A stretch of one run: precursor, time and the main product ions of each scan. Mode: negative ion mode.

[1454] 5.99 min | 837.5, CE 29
large (above 30% of base peak)	559.4
medium (5-30%)	560.4
small (below 5%)	577.4 / 701.5 / 553.4

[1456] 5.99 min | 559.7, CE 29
large (above 30% of base peak)	427.3 / 428.4
small (below 5%)	559.6

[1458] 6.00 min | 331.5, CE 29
large (above 30% of base peak)	313.3
medium (5-30%)	331.2 / 314.3

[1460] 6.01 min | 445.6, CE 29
large (above 30% of base peak)	313.3 / 415.4
medium (5-30%)	331.3 / 314.3 / 416.4 / 427.4 / 191.0 / 295.3 / 428.4 / 332.4

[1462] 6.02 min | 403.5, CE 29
large (above 30% of base peak)	387.4 / 313.4 / 388.3
medium (5-30%)	331.3 / 314.3 / 148.8 / 332.4
small (below 5%)	385.3 / 295.5 / 149.9

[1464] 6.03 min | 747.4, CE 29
large (above 30% of base peak)	277.2 / 251.2
medium (5-30%)	279.2 / 249.1 / 513.1 / 509.5 / 508.4
small (below 5%)	487.1 / 655.6 / 507.4

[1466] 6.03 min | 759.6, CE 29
large (above 30% of base peak)	627.7 / 628.8
small (below 5%)	741.7

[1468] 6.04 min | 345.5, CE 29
large (above 30% of base peak)	313.3 / 331.3
medium (5-30%)	314.3 / 332.3
small (below 5%)	327.3

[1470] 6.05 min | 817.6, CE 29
large (above 30% of base peak)	537.3 / 561.3
medium (5-30%)	538.4 / 562.4
small (below 5%)	559.4 / 555.5 / 579.3 / 255.3

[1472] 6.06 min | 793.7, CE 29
large (above 30% of base peak)	537.3
medium (5-30%)	538.3 / 701.8 / 225.0
small (below 5%)	555.3 / 702.7 / 700.6 / 539.3 / 255.3 / 699.7

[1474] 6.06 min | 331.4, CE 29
large (above 30% of base peak)	313.3 / 331.3
medium (5-30%)	314.3

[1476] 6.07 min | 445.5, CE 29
large (above 30% of base peak)	313.3 / 415.3
medium (5-30%)	331.3 / 314.3 / 427.3 / 416.4 / 191.0 / 295.4
small (below 5%)	332.3 / 428.4

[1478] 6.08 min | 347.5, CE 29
large (above 30% of base peak)	314.2 / 332.3
medium (5-30%)	315.2 / 313.5 / 333.3
small (below 5%)	316.3 / 331.3 / 328.3 / 334.3

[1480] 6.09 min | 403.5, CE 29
large (above 30% of base peak)	387.3 / 313.3
medium (5-30%)	388.3 / 331.2 / 314.4 / 148.9
small (below 5%)	332.3 / 385.4 / 295.4 / 149.9

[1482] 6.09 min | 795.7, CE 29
large (above 30% of base peak)	538.4 / 537.4 / 539.3
medium (5-30%)	540.3 / 224.9
small (below 5%)	556.6 / 557.4 / 255.3 / 226.0 / 555.4

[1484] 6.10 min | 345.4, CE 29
large (above 30% of base peak)	313.3 / 331.3
medium (5-30%)	314.3 / 332.3
small (below 5%)	327.4

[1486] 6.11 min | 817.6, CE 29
large (above 30% of base peak)	537.3 / 561.3
medium (5-30%)	538.3 / 562.5 / 559.5
small (below 5%)	539.4 / 579.3 / 555.3 / 279.2 / 815.6

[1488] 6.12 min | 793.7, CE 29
large (above 30% of base peak)	537.3
medium (5-30%)	538.4
small (below 5%)	224.9 / 701.8 / 539.4 / 555.4 / 255.1 / 700.8

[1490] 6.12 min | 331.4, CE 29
large (above 30% of base peak)	313.3 / 331.2
medium (5-30%)	314.2

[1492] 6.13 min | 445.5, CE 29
large (above 30% of base peak)	313.4 / 415.3
medium (5-30%)	331.3 / 314.3 / 427.4 / 416.4 / 191.0 / 177.1 / 295.3
small (below 5%)	332.3

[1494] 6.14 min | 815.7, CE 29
large (above 30% of base peak)	537.4 / 559.3
medium (5-30%)	538.5 / 560.3
small (below 5%)	555.5 / 577.2 / 255.2

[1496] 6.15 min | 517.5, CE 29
large (above 30% of base peak)	427.4 / 385.3 / 428.5
medium (5-30%)	386.4 / 281.3 / 517.5
small (below 5%)	341.3 / 487.4 / 280.1 / 279.3

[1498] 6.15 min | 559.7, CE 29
large (above 30% of base peak)	427.5
medium (5-30%)	428.5

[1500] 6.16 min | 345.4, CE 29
large (above 30% of base peak)	313.3 / 331.2
medium (5-30%)	314.2 / 332.4
small (below 5%)	327.3

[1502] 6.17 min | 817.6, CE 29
large (above 30% of base peak)	537.5 / 559.3 / 560.3
medium (5-30%)	538.5 / 561.3 / 815.6 / 539.4 / 562.4
small (below 5%)	555.4 / 577.4

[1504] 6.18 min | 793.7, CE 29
large (above 30% of base peak)	537.4
medium (5-30%)	538.4 / 701.8
small (below 5%)	224.9 / 702.7 / 555.4 / 701.0 / 255.3 / 539.4 / 699.8

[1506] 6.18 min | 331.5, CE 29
large (above 30% of base peak)	313.2 / 331.2
medium (5-30%)	314.2

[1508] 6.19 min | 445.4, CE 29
large (above 30% of base peak)	313.2 / 415.3
medium (5-30%)	331.4 / 314.3 / 427.4 / 416.4 / 191.0 / 295.3 / 428.4
small (below 5%)	332.4

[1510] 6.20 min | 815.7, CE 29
large (above 30% of base peak)	559.3 / 537.4
medium (5-30%)	560.4 / 538.4
small (below 5%)	577.4 / 555.4 / 277.2

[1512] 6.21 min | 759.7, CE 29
large (above 30% of base peak)	627.7 / 628.7
small (below 5%)	741.6

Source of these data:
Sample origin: Nicotiana tabacum
Method: LC-MS negative ion mode, Thermo LTQ
Strain: White Burley
Material: leaf
Data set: M-CMV infected Nicotiana tabacum
Accession: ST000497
